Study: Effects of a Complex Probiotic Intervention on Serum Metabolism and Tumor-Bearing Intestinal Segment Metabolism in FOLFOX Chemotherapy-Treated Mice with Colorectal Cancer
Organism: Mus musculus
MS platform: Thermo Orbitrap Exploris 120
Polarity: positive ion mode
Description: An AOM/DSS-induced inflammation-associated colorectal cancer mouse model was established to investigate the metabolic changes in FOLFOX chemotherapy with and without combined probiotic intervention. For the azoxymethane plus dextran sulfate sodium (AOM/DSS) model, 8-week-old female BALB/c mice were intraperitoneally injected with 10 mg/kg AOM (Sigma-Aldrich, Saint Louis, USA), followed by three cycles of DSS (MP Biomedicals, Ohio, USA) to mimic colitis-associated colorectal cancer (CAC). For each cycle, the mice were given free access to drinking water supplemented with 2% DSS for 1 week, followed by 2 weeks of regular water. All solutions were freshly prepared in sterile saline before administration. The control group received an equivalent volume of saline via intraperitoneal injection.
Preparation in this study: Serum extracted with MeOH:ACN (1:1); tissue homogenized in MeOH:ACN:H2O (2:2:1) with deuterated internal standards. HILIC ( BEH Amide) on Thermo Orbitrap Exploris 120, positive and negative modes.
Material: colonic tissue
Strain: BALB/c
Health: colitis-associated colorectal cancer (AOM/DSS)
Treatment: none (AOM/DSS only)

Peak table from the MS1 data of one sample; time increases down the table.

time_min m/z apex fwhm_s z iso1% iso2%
0.73 664.526 2.3e5 5 - - -
0.73 175.086 2.2e5 27 - - -
0.73 97.039 1.8e5 30 - - -
0.73 100.112 1.7e5 27 - - -
0.73 75.055 1.2e5 29 - - -
0.73 171.055 1.0e5 13 - - -
0.73 162.055 9.8e4 11 - - -
0.74 186.221 1.4e6 23 1 14 -
0.74 207.097 1.2e6 4 - - -
0.74 108.055 6.4e5 26 - - -
0.74 177.087 6.2e5 4 - - -
0.74 217.118 5.1e5 3 - - -
0.74 398.290 4.9e5 7 1 30 -
0.74 270.315 4.8e5 4 - - -
0.74 306.118 3.0e5 12 - - -
0.74 320.145 2.8e5 3 - - -
0.74 365.203 2.7e5 3 - - -
0.74 159.076 2.1e5 3 - - -
0.74 163.042 1.9e5 3 - - -
0.74 177.066 1.8e5 24 - - -
0.74 167.081 1.7e5 26 - - -
0.74 112.058 1.6e5 17 - - -
0.74 122.071 1.4e5 17 - - -
0.74 802.595 1.3e5 8 - - -
0.74 130.086 1.3e5 24 - - -
0.74 158.060 1.2e5 20 - - -
0.74 189.087 1.2e5 3 - - -
0.75 274.274 7.2e5 26 1 23 -
0.75 173.071 3.7e5 26 - - -
0.75 191.081 2.5e5 25 - - -
0.75 120.065 1.7e5 22 - - -
0.75 81.045 1.3e5 27 - - -
0.75 628.195 1.3e5 19 - - -
0.75 102.091 1.1e5 30 - - -
0.75 219.174 1.1e5 21 - - -
0.75 135.044 1.1e5 22 - - -
0.75 290.080 1.1e5 12 - - -
0.75 187.107 1.0e5 7 - - -
0.75 842.588 1.0e5 4 - - -
0.75 143.081 9.9e4 22 - - -
0.75 554.176 9.8e4 15 - - -
0.75 291.064 9.4e4 9 - - -
0.75 84.044 9.2e4 27 - - -
0.76 226.180 6.6e5 4 - - -
0.76 244.190 4.6e5 4 - - -
0.76 337.237 3.2e5 7 - - -
0.76 86.096 2.5e5 33 - - -
0.76 189.066 2.3e5 24 - - -
0.76 529.530 2.1e5 3 - - -
0.76 110.071 2.1e5 29 - - -
0.76 346.331 2.1e5 4 - - -
0.76 430.404 1.9e5 3 - - -
0.76 218.092 1.5e5 23 - - -
0.76 212.118 1.4e5 3 - - -
0.76 174.066 1.3e5 4 - - -
0.76 198.185 9.1e4 3 - - -
0.77 251.077 1.2e6 4 1 13 -
0.77 400.305 7.9e5 6 1 23 -
0.77 274.093 3.1e5 22 - - -
0.77 149.071 2.2e5 26 - - -
0.77 289.033 2.1e5 3 - - -
0.77 538.519 1.7e5 17 - - -
0.77 296.135 1.3e5 3 - - -
0.77 377.230 1.1e5 7 - - -
0.77 139.123 1.1e5 32 - - -
0.77 393.203 9.3e4 6 - - -
0.78 281.095 7.4e5 5 1 13 -
0.78 232.129 7.0e5 4 - - -
0.78 99.092 6.0e5 25 - - -
0.78 513.318 2.4e5 5 - - -
0.78 411.187 1.9e5 5 - - -
0.78 169.076 1.9e5 24 - - -
0.78 868.642 1.9e5 5 1 52 -
0.78 141.102 1.3e5 27 - - -
0.78 202.057 1.3e5 11 - - -
0.78 353.148 1.2e5 8 - - -
0.78 74.093 1.2e5 16 - - -
0.78 870.656 1.2e5 5 - - -
0.79 166.050 7.8e5 9 - - -
0.79 242.284 6.0e5 5 1 21 -
0.79 214.118 4.0e5 4 - - -
0.79 215.102 2.6e5 4 - - -
0.79 449.143 9.7e4 3 - - -
0.81 286.310 2.6e5 5 - - -
0.81 291.079 2.3e5 4 - - -
0.81 349.153 1.7e5 4 - - -
0.81 312.217 1.5e5 6 - - -
0.81 660.511 1.4e5 7 1 60 -
0.81 545.271 1.1e5 5 - - -
0.82 497.279 3.0e5 5 1 27 -
0.82 287.077 2.1e5 19 - - -
0.82 248.124 2.0e5 5 - - -
0.82 282.119 1.9e5 4 - - -
0.82 357.274 1.8e5 6 - - -
0.82 452.221 1.6e5 5 - - -
0.82 267.108 1.2e5 3 - - -
0.82 170.129 9.0e4 29 - - -
0.83 200.237 3.7e5 4 - - -
0.83 416.300 3.2e5 9 1 31 -
0.83 371.229 1.5e5 15 - - -
0.83 199.939 1.2e5 14 - - -
0.83 762.483 1.0e5 11 - - -
0.84 344.212 8.5e5 4 1 29 -
0.84 313.154 4.2e5 6 1 19 -
0.84 440.300 2.9e5 5 1 24 -
0.84 842.628 2.3e5 6 1 44 -
0.84 260.160 2.2e5 4 - - -
0.84 257.066 1.8e5 24 - - -
0.84 409.199 1.6e5 18 - - -
0.84 444.331 1.1e5 9 - - -
0.84 433.198 1.1e5 4 - - -
0.84 367.172 1.0e5 5 - - -
0.84 183.965 9.6e4 16 - - -
0.85 467.277 1.1e6 5 1 25 -
0.85 70.029 8.8e5 24 - - -
0.85 507.269 7.5e5 6 1 24 -
0.85 299.089 6.3e5 23 - - -
0.85 523.243 5.3e5 6 1 25 -
0.85 530.345 3.4e5 5 1 25 -
0.85 313.273 3.1e5 5 - - -
0.85 449.266 3.0e5 5 1 23 -
0.85 145.072 2.2e5 3 - - -
0.85 215.054 1.5e5 3 - - -
0.85 73.040 1.1e5 11 - - -
0.85 317.182 9.5e4 4 - - -
0.86 318.148 5.1e5 7 1 18 -
0.86 199.080 2.8e5 3 - - -
0.86 100.076 2.0e5 62 - - -
0.86 104.070 1.3e5 28 - - -
0.86 545.225 1.2e5 5 - - -
0.86 214.253 1.0e5 4 - - -
0.86 152.070 9.9e4 30 - - -
0.86 175.119 9.3e4 25 - - -
0.87 235.119 4.4e5 4 - - -
0.87 175.082 4.4e5 3 - - -
0.87 87.055 3.9e5 26 - - -
0.87 273.090 3.8e5 4 - - -
0.87 197.064 2.3e5 3 - - -
0.87 356.104 1.7e5 7 - - -
0.87 103.050 9.4e4 4 - - -
0.88 686.294 1.2e5 5 - - -
0.88 300.093 1.1e5 20 - - -
0.88 72.044 9.1e4 18 - - -
0.89 154.097 5.0e5 5 - - -
0.89 262.139 3.6e5 5 - - -
0.89 169.060 2.8e5 6 - - -
0.89 125.038 2.3e5 5 - - -
0.89 648.339 1.5e5 5 - - -
0.89 216.072 1.3e5 5 - - -
0.91 200.103 1.1e6 4 - - -
0.91 201.087 7.7e5 4 - - -
0.91 240.095 4.6e5 4 - - -
0.91 256.069 4.5e5 4 - - -
0.91 288.155 4.1e5 6 1 14 -
0.91 74.099 1.6e5 9 - - -
0.91 302.305 1.5e5 4 - - -
0.91 172.206 1.0e5 11 - - -
0.91 256.263 9.5e4 10 - - -
0.92 170.092 4.7e5 13 - - -
0.92 463.282 2.9e5 26 - - -
0.92 290.134 2.2e5 4 - - -
0.92 326.111 1.5e5 6 - - -
0.92 299.135 1.3e5 4 - - -
0.92 339.137 1.2e5 5 - - -
0.92 166.086 1.1e5 33 - - -
0.92 384.195 1.1e5 5 - - -
0.92 310.137 1.0e5 5 - - -
0.92 74.099 9.3e4 8 - - -
0.93 122.081 5.2e5 28 - - -
0.93 271.140 1.2e5 5 - - -
0.93 494.361 1.1e5 5 - - -
0.94 126.102 2.8e5 25 - - -
0.94 341.073 2.4e5 3 - - -
0.94 184.928 1.8e5 18 - - -
0.94 379.029 1.4e5 3 - - -
0.94 248.124 1.1e5 4 - - -
0.95 120.055 2.7e5 18 - - -
0.95 250.956 1.5e5 20 - - -
0.95 224.892 1.5e5 14 - - -
0.95 176.082 1.1e5 24 - - -
0.95 351.908 1.1e5 15 - - -
0.95 286.080 9.8e4 3 - - -
0.95 464.285 9.2e4 29 - - -
0.96 74.060 4.0e5 22 - - -
0.96 244.129 3.1e5 8 - - -
0.96 72.081 2.8e5 29 - - -
0.96 188.201 1.9e5 4 - - -
0.96 208.918 1.6e5 12 - - -
0.96 168.954 1.5e5 17 - - -
0.97 492.345 2.5e5 6 1 27 -
0.97 234.982 1.1e5 19 - - -
0.97 176.074 1.0e5 6 - - -
0.99 150.112 4.1e5 6 - - -
0.99 321.059 2.0e5 5 - - -
0.99 326.088 1.4e5 8 - - -
0.99 200.902 1.4e5 17 - - -
0.99 310.116 1.2e5 10 - - -
0.99 335.934 1.2e5 16 - - -
0.99 439.143 1.2e5 7 - - -
0.99 178.971 1.0e5 18 - - -
1.00 151.061 7.2e5 5 - - -
1.00 162.066 6.2e5 23 - - -
1.00 183.061 4.6e5 24 - - -
1.00 139.915 4.4e5 15 - - -
1.00 272.160 4.3e5 11 - - -
1.00 283.103 3.5e5 5 - - -
1.00 188.175 2.4e5 22 - - -
1.00 85.076 1.8e5 26 - - -
1.00 305.085 1.1e5 6 - - -
1.01 232.129 1.1e6 4 1 9 -
1.01 130.159 7.2e5 3 - - -
1.01 158.165 5.9e5 21 - - -
1.01 254.111 5.0e5 4 - - -
1.01 270.085 4.6e5 4 - - -
1.01 123.941 4.4e5 16 - - -
1.01 184.003 3.9e5 19 - - -
1.01 112.050 2.0e5 28 - - -
1.01 112.087 9.4e4 20 - - -
1.02 140.002 1.0e6 27 - - -
1.02 107.967 4.8e5 16 - - -
1.02 168.025 3.4e5 17 - - -
1.02 88.050 3.3e5 26 - - -
1.02 200.996 1.7e5 38 - - -
1.02 89.107 1.2e5 21 - - -
1.02 158.972 1.1e5 17 - - -
1.02 126.022 9.1e4 21 - - -
1.03 181.028 1.1e6 28 1 8 -
1.03 199.999 3.6e5 22 - - -
1.03 167.048 2.8e5 26 - - -
1.03 516.233 1.9e5 4 1 34 -
1.03 500.259 1.4e5 4 1 47 -
1.04 262.139 3.8e5 4 - - -
1.04 466.329 3.8e5 6 1 22 -
1.04 124.024 3.3e5 22 - - -
1.04 113.046 3.1e5 24 - - -
1.04 142.035 2.6e5 28 - - -
1.04 158.012 2.0e5 28 - - -
1.04 245.113 1.1e5 3 - - -
1.06 184.064 7.1e5 5 - - -
1.06 305.153 2.1e5 6 - - -
1.06 375.130 1.8e5 6 - - -
1.06 114.091 1.7e5 30 - - -
1.06 222.019 1.5e5 3 - - -
1.06 393.225 1.4e5 11 - - -
1.06 239.102 1.3e5 3 - - -
1.06 139.050 1.3e5 4 - - -
1.06 206.045 1.2e5 3 - - -
1.06 154.134 1.1e5 6 - - -
1.07 267.072 3.6e5 21 - - -
1.07 100.039 2.2e5 16 - - -
1.07 350.211 1.9e5 5 1 29 -
1.07 391.188 9.8e4 5 - - -
1.07 186.944 9.2e4 4 - - -
1.08 407.240 5.6e5 5 1 26 -
1.08 423.214 5.6e5 4 1 19 -
1.08 204.097 2.6e5 4 - - -
1.08 468.406 2.1e5 5 1 39 -
1.08 489.214 2.1e5 4 - - -
1.08 226.080 2.0e5 3 - - -
1.08 398.290 2.0e5 3 - - -
1.08 242.054 1.7e5 3 - - -
1.08 98.919 1.4e5 5 - - -
1.08 473.240 1.4e5 3 - - -
1.08 89.071 1.1e5 27 - - -
1.09 136.062 1.7e6 4 1 5 -
1.09 335.221 4.5e5 8 1 22 -
1.09 96.922 4.0e5 4 - - -
1.09 222.097 3.6e5 6 - - -
1.09 317.211 3.5e5 6 1 26 -
1.09 244.079 3.5e5 5 - - -
1.09 112.896 3.1e5 4 - - -
1.09 80.948 2.9e5 4 - - -
1.09 260.053 2.8e5 5 - - -
1.09 361.992 1.8e5 5 - - -
1.09 438.358 1.1e5 3 - - -
1.09 346.018 1.1e5 4 - - -
1.09 141.006 1.0e5 6 - - -
1.09 161.071 9.8e4 7 - - -
1.09 114.893 9.3e4 4 - - -
1.09 203.081 9.3e4 26 - - -
1.09 355.248 9.1e4 3 - - -
1.10 331.205 5.7e5 6 1 15 -
1.10 156.984 3.6e5 5 - - -
1.10 79.230 2.6e5 2 - - -
1.10 79.008 2.2e5 2 - - -
1.10 498.319 1.5e5 28 - - -
1.10 313.078 1.4e5 6 - - -
1.10 316.042 1.2e5 26 - - -
1.10 616.346 1.2e5 9 - - -
1.10 158.981 1.1e5 5 - - -
1.10 762.027 1.1e5 3 - - -
1.10 291.999 1.0e5 7 - - -
1.10 152.983 1.0e5 8 - - -
1.10 98.071 9.0e4 26 - - -
1.11 718.021 4.5e5 11 - - -
1.11 79.452 4.0e5 3 - - -
1.11 722.016 2.3e5 10 - - -
1.11 410.326 1.9e5 3 - - -
1.11 738.087 1.8e5 8 - - -
1.11 290.002 1.5e5 7 - - -
1.11 736.089 1.1e5 10 - - -
1.11 357.278 1.1e5 3 - - -
1.12 733.996 9.3e5 10 - - -
1.12 741.098 7.7e5 10 - - -
1.12 731.999 7.6e5 10 - - -
1.12 739.101 7.0e5 10 - - -
1.12 743.095 6.3e5 10 - - -
1.12 204.086 6.2e5 6 - - -
1.12 730.002 4.4e5 7 - - -
1.12 716.024 3.9e5 11 - - -
1.12 78.786 3.8e5 3 - - -
1.12 737.103 3.8e5 10 - - -
1.12 720.018 3.7e5 10 - - -
1.12 186.076 2.1e5 7 - - -
1.12 739.987 2.0e5 10 - - -
1.12 262.103 1.9e5 5 - - -
1.12 742.085 1.6e5 10 - - -
1.12 234.108 1.3e5 4 - - -
1.12 234.041 1.1e5 8 - - -
1.12 345.002 1.1e5 9 - - -
1.12 315.106 1.1e5 3 - - -
1.12 71.037 1.1e5 7 - - -
1.12 288.005 9.3e4 7 - - -
1.13 113.034 1.0e6 4 - - -
1.13 245.076 9.2e5 4 - - -
1.13 735.993 7.9e5 10 - - -
1.13 236.112 7.2e5 4 - - -
1.13 79.674 4.6e5 3 - - -
1.13 728.004 1.2e5 7 - - -
1.13 715.146 1.1e5 5 - - -
1.13 834.102 1.1e5 4 - - -
1.13 835.100 1.0e5 4 - - -
1.13 148.039 1.0e5 11 - - -
1.13 286.103 9.9e4 4 - - -
1.13 158.096 9.0e4 29 - - -
1.15 609.056 3.4e5 6 1 27 36
1.15 230.046 2.0e5 9 - - -
1.15 714.027 2.0e5 9 - - -
1.15 674.095 1.9e5 3 1 65 49
1.15 397.044 1.3e5 6 - - -
1.15 562.524 1.1e5 5 - - -
1.15 666.054 1.0e5 6 - - -
1.15 291.038 9.9e4 6 - - -
1.15 673.096 9.5e4 3 - - -
1.15 312.546 9.4e4 4 - - -
1.16 342.044 1.5e6 9 - - -
1.16 721.054 1.4e6 9 - - -
1.16 446.053 1.2e6 8 1 16 63
1.16 444.056 1.1e6 8 1 21 -
1.16 79.230 1.1e6 8 - - -
1.16 499.056 1.0e6 8 1 10 80
1.16 79.008 9.5e5 8 - - -
1.16 79.452 8.6e5 7 - - -
1.16 497.059 7.7e5 8 1 11 -
1.16 551.061 6.9e5 5 - - -
1.16 289.041 5.8e5 7 - - -
1.16 871.077 5.1e5 5 - - -
1.16 550.062 4.9e5 6 - - -
1.16 78.786 4.8e5 6 - - -
1.16 656.069 4.5e5 6 - - -
1.16 442.059 3.6e5 8 3 50 -
1.16 603.065 3.4e5 7 - - -
1.16 664.057 3.2e5 6 - - -
1.16 723.051 3.1e5 9 - - -
1.16 450.047 2.9e5 8 - - -
1.16 495.062 2.6e5 5 - - -
1.16 339.047 2.5e5 7 - - -
1.16 232.043 2.4e5 9 - - -
1.16 604.064 2.2e5 6 - - -
1.16 981.077 2.0e5 5 1 66 61
1.16 980.079 1.8e5 5 - - -
1.16 714.997 1.8e5 5 - - -
1.16 979.079 1.6e5 5 - - -
1.16 366.548 1.2e5 4 - - -
1.16 505.048 1.0e5 7 - - -
1.16 552.559 1.0e5 3 - - -
1.16 78.564 9.7e4 8 - - -
1.17 1194.089 1.4e6 7 1 21 -
1.17 716.062 1.4e6 8 - - -
1.17 1192.091 1.1e6 7 1 21 -
1.17 552.059 1.1e6 8 - - -
1.17 553.058 1.0e6 5 - - -
1.17 873.074 9.8e5 5 1 85 71
1.17 554.056 9.2e5 6 - - -
1.17 660.063 8.6e5 6 1 8 74
1.17 872.076 8.6e5 5 - - -
1.17 658.066 8.5e5 7 - - -
1.17 1190.094 7.9e5 7 1 20 -
1.17 605.062 7.7e5 6 1 54 90
1.17 391.053 7.5e5 7 - - -
1.17 393.050 7.3e5 7 - - -
1.17 876.069 6.6e5 7 1 52 -
1.17 555.055 5.4e5 6 - - -
1.17 395.047 3.9e5 7 - - -
1.17 556.054 3.8e5 6 1 34 19
1.17 819.072 3.5e5 8 - - -
1.17 389.056 3.4e5 7 - - -
1.17 870.078 3.4e5 5 - - -
1.17 821.069 3.2e5 7 - - -
1.17 503.051 3.0e5 8 - - -
